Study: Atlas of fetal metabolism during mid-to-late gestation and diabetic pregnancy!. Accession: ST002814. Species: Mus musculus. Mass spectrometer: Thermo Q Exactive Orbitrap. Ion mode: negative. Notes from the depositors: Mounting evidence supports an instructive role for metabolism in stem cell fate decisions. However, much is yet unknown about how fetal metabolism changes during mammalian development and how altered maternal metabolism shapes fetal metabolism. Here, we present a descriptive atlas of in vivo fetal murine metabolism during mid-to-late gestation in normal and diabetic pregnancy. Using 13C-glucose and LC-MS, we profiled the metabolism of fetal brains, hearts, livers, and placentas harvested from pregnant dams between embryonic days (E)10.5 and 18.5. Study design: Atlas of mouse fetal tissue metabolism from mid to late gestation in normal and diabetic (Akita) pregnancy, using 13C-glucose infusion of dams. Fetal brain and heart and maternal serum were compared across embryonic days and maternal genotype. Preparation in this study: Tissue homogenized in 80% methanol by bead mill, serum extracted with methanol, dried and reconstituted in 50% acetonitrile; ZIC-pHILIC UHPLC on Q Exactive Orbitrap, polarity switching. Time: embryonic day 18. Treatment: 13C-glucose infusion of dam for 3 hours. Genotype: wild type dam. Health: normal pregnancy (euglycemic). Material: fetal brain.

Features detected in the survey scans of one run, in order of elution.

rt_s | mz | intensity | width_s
518 | 100.010 | 2.6e4 | 19
518 | 192.012 | 2.2e4 | 15
522 | 140.054 | 1.4e5 | 13
522 | 849.075 | 1.2e5 | 16
522 | 139.965 | 1.2e5 | 19
522 | 140.020 | 8.9e4 | 13
522 | 260.087 | 7.4e4 | 31
522 | 182.971 | 7.3e4 | 900
522 | 323.076 | 7.1e4 | 22
522 | 990.092 | 6.8e4 | 16
522 | 447.093 | 5.2e4 | 25
522 | 485.098 | 2.9e4 | 16
522 | 280.975 | 2.6e4 | 16
522 | 332.037 | 2.5e4 | 16
522 | 467.088 | 1.7e4 | 13
525 | 141.007 | 2.0e5 | 22
525 | 219.976 | 2.0e5 | 28
525 | 986.121 | 1.8e5 | 13
525 | 351.098 | 1.4e5 | 22
525 | 233.076 | 1.2e5 | 22
525 | 240.017 | 7.4e4 | 31
525 | 180.003 | 6.4e4 | 25
525 | 726.067 | 6.4e4 | 16
525 | 179.990 | 5.4e4 | 22
525 | 195.968 | 5.4e4 | 22
525 | 201.050 | 5.2e4 | 19
525 | 276.082 | 4.3e4 | 19
525 | 172.023 | 3.9e4 | 31
525 | 282.026 | 3.8e4 | 13
525 | 78.965 | 3.2e4 | 19
525 | 539.146 | 2.7e4 | 13
525 | 118.997 | 2.6e4 | 34
525 | 95.960 | 2.6e4 | 13
525 | 159.064 | 2.5e4 | 35
525 | 350.047 | 2.2e4 | 19
525 | 492.115 | 2.2e4 | 19
525 | 122.031 | 2.0e4 | 16
528 | 444.029 | 2.1e5 | 22
528 | 139.987 | 1.5e5 | 16
528 | 140.003 | 1.4e5 | 25
